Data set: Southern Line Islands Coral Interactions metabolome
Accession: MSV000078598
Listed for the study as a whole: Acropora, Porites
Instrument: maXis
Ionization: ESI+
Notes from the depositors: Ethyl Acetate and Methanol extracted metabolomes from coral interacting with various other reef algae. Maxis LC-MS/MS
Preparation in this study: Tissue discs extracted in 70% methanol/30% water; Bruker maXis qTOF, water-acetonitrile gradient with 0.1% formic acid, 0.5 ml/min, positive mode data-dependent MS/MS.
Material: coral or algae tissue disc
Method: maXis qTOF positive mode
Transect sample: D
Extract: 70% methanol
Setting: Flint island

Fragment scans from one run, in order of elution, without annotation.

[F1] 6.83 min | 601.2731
133.103 13
163.040 17
221.160 17
240.999 13
247.954 18
272.053 21
293.178 23
298.188 16
298.869 13
319.173 15
321.217 12
333.166 13
335.214 13
336.023 14
341.220 12
362.256 19
413.276 13
418.854 12
419.173 24
441.209 15
453.289 17
473.263 13
485.057 17
493.342 14
499.230 15
502.736 13
580.267 13
601.265 100

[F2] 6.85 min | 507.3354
104.105 19
126.098 12
147.120 12
184.073 21
185.084 10
195.003 10
201.058 12
209.119 10
250.184 17
267.205 14
275.259 11
295.168 11
324.195 14
338.164 11
370.890 12
371.158 10
395.387 10
417.217 11
421.848 11
440.147 11
441.405 12
445.269 28
467.836 12
469.892 11
482.316 12
505.280 13
505.329 24
507.331 100

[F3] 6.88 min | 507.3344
104.107 20
123.119 14
140.031 14
140.128 12
141.057 13
184.073 11
184.110 14
188.150 13
196.072 12
197.916 13
224.994 13
237.106 12
250.150 12
259.121 12
279.116 13
279.159 11
288.741 11
293.222 14
313.280 12
337.996 11
353.191 12
353.839 14
367.105 14
371.158 12
420.848 12
445.266 16
446.265 15
507.329 100

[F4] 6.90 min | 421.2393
109.101 32
121.098 30
127.074 26
135.113 27
141.084 32
142.057 28
146.981 74
150.086 36
161.028 28
163.010 32
165.049 31
187.003 27
211.848 28
221.050 50
247.992 27
275.094 39
275.118 33
294.724 31
295.086 27
305.109 28
309.291 28
321.146 37
331.261 26
332.879 28
357.040 38
362.267 34
399.371 32
419.278 100

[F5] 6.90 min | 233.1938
98.980 40
104.957 34
105.069 29
112.082 40
127.998 34
129.072 25
129.983 34
133.073 35
133.103 22
134.099 38
134.944 28
139.895 35
147.085 36
151.085 44
161.092 9
172.090 33
178.996 41
189.123 41
194.065 22
203.099 27
203.140 72
204.141 40
216.075 41
217.161 100

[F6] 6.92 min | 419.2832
141.093 51
146.993 64
151.067 78
163.068 58
165.126 62
204.152 67
221.056 55
240.922 52
255.082 54
275.089 58
285.171 54
291.154 57
293.059 64
293.138 88
293.168 57
303.234 64
307.153 59
309.203 61
310.212 65
317.217 52
319.038 58
321.137 100
322.149 58
328.171 62
345.188 78
367.197 70
369.439 54
417.243 64

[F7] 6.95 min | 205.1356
98.972 22
104.031 22
105.069 47
107.055 16
115.049 17
115.964 20
116.946 24
121.025 22
121.062 44
122.960 22
129.068 27
131.049 58
132.056 18
134.110 24
141.022 17
145.065 24
146.072 100
147.015 21
148.018 18
149.097 18
153.023 30
156.963 19
161.098 53
178.131 20
182.975 23
184.991 22
194.124 25
203.144 29

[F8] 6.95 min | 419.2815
111.047 23
117.084 18
139.077 18
142.062 19
142.938 26
143.114 18
171.060 19
172.069 22
177.089 20
181.065 19
196.067 18
197.124 20
198.109 18
236.099 17
236.170 20
248.130 17
263.152 17
309.144 23
309.206 18
349.305 22
359.224 20
373.309 18
386.850 24
398.302 28
409.300 18
417.193 18
417.245 26
419.276 100

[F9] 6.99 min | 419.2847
133.103 39
147.063 46
150.132 44
155.130 40
175.121 45
189.008 40
207.137 40
217.965 43
231.095 48
242.921 40
255.953 42
277.134 49
285.107 40
293.141 46
293.183 51
294.138 43
296.165 100
297.163 47
301.331 46
307.179 41
309.210 76
315.839 43
320.180 44
321.160 43
359.246 45
380.208 44
408.856 43
416.453 43

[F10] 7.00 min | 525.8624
123.118 72
131.037 88
140.071 78
175.134 73
184.073 83
201.135 80
211.112 83
233.175 67
235.128 77
271.150 70
291.228 67
292.888 73
316.943 75
323.966 65
327.209 82
341.306 68
342.310 100
363.673 87
364.102 67
370.863 73
421.288 72
427.323 87
438.229 72
462.286 68
472.241 68
517.555 70
523.313 72
523.361 88

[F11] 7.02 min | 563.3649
99.051 11
113.059 14
149.058 15
199.096 17
238.155 12
265.105 12
270.312 34
275.160 17
276.922 11
277.207 12
279.159 12
281.218 12
290.224 15
291.235 21
292.230 13
293.174 100
293.242 12
294.139 13
294.174 20
329.011 14
377.929 11
407.284 15
415.292 13
463.836 13
544.363 14
560.841 12
561.320 22
561.371 12

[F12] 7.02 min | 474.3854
115.036 21
140.142 18
163.123 18
178.123 18
191.184 19
194.992 21
203.950 18
236.152 100
237.154 32
238.146 20
240.125 18
245.890 20
275.044 21
289.143 23
303.161 21
313.266 30
347.146 21
349.062 21
351.129 18
361.282 20
397.245 27
407.212 21
412.373 19
416.282 19
431.253 20
439.254 20
472.254 19
474.385 55

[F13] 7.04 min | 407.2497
108.041 25
143.086 27
147.031 25
147.125 22
149.094 27
164.104 23
165.090 26
165.112 25
169.030 22
177.017 41
178.126 26
181.030 25
202.090 32
208.124 21
219.207 25
221.141 21
225.086 24
286.853 24
291.228 23
293.174 100
294.175 24
325.160 27
326.960 21
343.237 21
344.226 23
347.190 22
365.143 21
387.276 25

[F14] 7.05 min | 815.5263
107.969 68
113.025 74
148.927 79
175.045 51
256.281 97
268.091 58
281.164 68
293.178 56
309.284 60
319.226 67
323.228 72
339.212 67
355.213 74
389.347 65
465.235 60
485.279 60
501.232 56
515.314 58
537.688 72
541.326 82
549.329 54
558.520 100
590.266 61
641.469 67
698.895 81
727.634 79
757.177 77
813.274 65

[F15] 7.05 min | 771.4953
164.915 18
263.096 18
298.157 15
368.196 15
375.241 15
376.252 17
376.302 20
377.276 18
379.184 16
389.104 17
406.385 15
407.244 19
419.183 15
432.258 18
435.188 15
443.259 18
443.289 19
463.965 16
485.332 16
500.483 19
502.855 15
514.765 16
515.203 15
603.878 18
617.274 17
713.302 16
767.569 19
771.489 100

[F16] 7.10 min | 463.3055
130.994 11
145.105 15
174.048 12
177.086 13
185.117 10
190.126 11
203.147 10
208.144 11
212.111 11
212.131 15
217.067 12
227.146 12
272.151 13
282.227 11
292.095 11
294.133 11
301.134 20
321.667 12
366.148 13
377.207 12
384.290 11
385.295 17
402.272 11
406.253 12
460.400 28
461.324 12
461.391 18
463.303 100

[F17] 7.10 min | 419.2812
134.944 76
137.068 66
140.145 75
143.088 53
162.953 76
172.064 63
180.937 59
220.178 53
222.960 59
225.900 56
228.212 90
235.983 57
244.979 69
250.146 72
253.881 88
261.153 54
263.161 54
274.995 56
285.113 93
306.975 60
307.233 53
326.867 60
335.239 81
359.250 59
373.309 66
377.179 62
417.234 57
417.300 100

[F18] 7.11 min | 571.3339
67.085 7
96.918 7
122.096 6
184.069 9
193.077 6
193.932 6
233.124 8
244.151 6
245.076 9
245.096 7
249.105 6
262.106 6
262.151 9
270.318 8
291.231 17
293.173 89
293.237 6
294.178 10
295.137 7
301.140 100
301.251 7
302.144 40
304.160 7
308.154 7
360.126 7
397.099 7
401.948 7
569.310 9

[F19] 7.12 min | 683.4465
133.087 48
167.067 43
183.117 41
185.042 49
278.186 48
289.251 45
292.190 41
293.171 45
301.160 66
302.153 100
307.138 41
347.870 46
385.180 48
393.308 60
403.240 63
405.164 92
406.293 43
406.324 48
407.240 75
413.267 72
414.261 46
434.914 46
439.839 49
501.290 47
509.841 49
584.401 45
605.224 49
631.448 46

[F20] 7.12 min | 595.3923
120.085 21
156.109 18
174.140 24
175.092 17
197.149 17
209.075 20
249.121 16
255.154 22
270.312 22
301.137 100
302.181 17
303.151 19
316.214 18
317.174 18
319.126 23
319.220 18
321.195 19
324.177 18
326.162 24
332.247 21
359.254 18
400.207 17
402.655 18
409.150 17
416.246 19
478.564 17
574.045 17
581.691 18

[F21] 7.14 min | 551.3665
117.962 42
123.079 36
125.107 42
175.147 46
182.006 45
184.073 43
189.057 48
209.084 55
236.166 48
259.089 42
267.124 38
270.317 100
271.314 50
277.176 62
278.073 39
280.134 39
295.219 36
313.026 41
324.109 40
360.209 38
366.224 40
380.328 39
390.287 38
424.989 44
465.228 43
475.213 49
513.240 42
549.324 46

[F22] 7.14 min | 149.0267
90.912 26
107.074 37
119.065 50
133.079 100
134.088 25
135.101 35

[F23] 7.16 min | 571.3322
127.058 13
133.084 13
136.093 18
168.903 16
184.069 13
203.050 14
235.051 13
247.214 14
279.166 19
286.307 13
293.170 51
294.176 26
295.174 14
296.194 13
297.243 21
301.140 100
308.192 17
321.199 13
335.118 13
353.190 13
354.224 13
408.241 14
434.740 13
475.222 13
475.278 15
494.800 13
509.235 14
518.325 13

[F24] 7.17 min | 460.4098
128.038 51
139.076 100
151.104 54
163.113 58
164.918 50
165.053 55
165.087 54
181.073 62
190.129 64
201.160 65
209.138 73
226.154 58
248.129 55
249.080 65
264.117 55
265.925 59
276.919 51
288.129 51
290.142 55
301.071 64
317.213 59
325.149 51
348.139 54
349.178 51
350.164 61
400.250 64
411.323 59
458.308 65

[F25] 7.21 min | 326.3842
111.114 32
119.088 35
131.037 23
142.052 40
146.997 25
153.065 30
160.138 25
161.023 37
170.997 37
184.204 32
184.966 26
185.210 28
186.221 100
187.228 39
193.162 30
209.130 26
219.107 28
224.910 25
232.950 38
234.082 36
241.076 28
241.107 29
252.121 25
276.131 40
285.184 30
286.315 40
297.093 33
307.103 24

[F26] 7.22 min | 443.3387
121.066 8
122.065 9
140.118 9
141.086 9
142.064 10
144.032 9
147.077 8
172.971 8
179.126 8
181.119 10
182.135 8
196.069 10
224.063 9
247.204 8
279.162 9
291.232 8
295.260 8
297.220 9
309.911 11
354.279 8
357.268 8
363.806 10
368.895 14
401.772 9
409.319 10
419.264 9
419.313 9
443.334 100

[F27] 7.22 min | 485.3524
109.097 51
117.091 64
121.103 49
130.157 52
177.002 66
177.998 58
195.003 51
205.160 55
210.113 100
225.084 79
227.182 60
235.157 53
236.154 52
237.106 49
247.205 57
250.178 57
277.181 51
284.283 49
286.203 51
295.318 53
299.898 64
337.074 61
363.324 73
374.230 57
377.175 52
425.355 49
443.176 52
482.325 51

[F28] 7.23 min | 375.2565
113.066 36
122.098 25
123.083 23
131.088 30
136.930 28
141.057 40
142.026 33
150.071 30
152.952 26
175.113 26
181.097 32
185.091 25
188.120 25
204.092 25
220.184 25
221.109 33
222.877 28
235.021 25
283.057 38
285.214 30
289.130 33
305.164 33
307.149 81
315.196 26
329.156 26
353.169 25
358.952 34
375.252 100

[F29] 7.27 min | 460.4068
55.083 17
101.950 17
109.099 18
133.084 18
135.073 24
147.084 23
153.060 18
162.113 18
171.065 20
208.130 17
213.070 19
218.180 15
248.136 17
255.946 18
262.180 18
292.163 19
302.212 16
326.155 15
326.899 16
344.829 19
348.145 19
355.187 20
357.261 16
360.862 17
372.187 20
372.963 19
405.239 17
460.400 100

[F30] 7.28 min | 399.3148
97.067 40
111.083 39
114.093 39
156.066 34
160.087 31
180.113 35
183.141 35
207.097 35
207.943 41
213.092 39
226.106 33
272.893 55
278.873 50
283.864 34
286.311 100
287.308 30
303.213 50
311.293 44
312.340 38
321.181 47
326.870 35
347.175 43
355.191 33
356.230 38
357.321 53
384.383 39
385.863 35
397.423 37
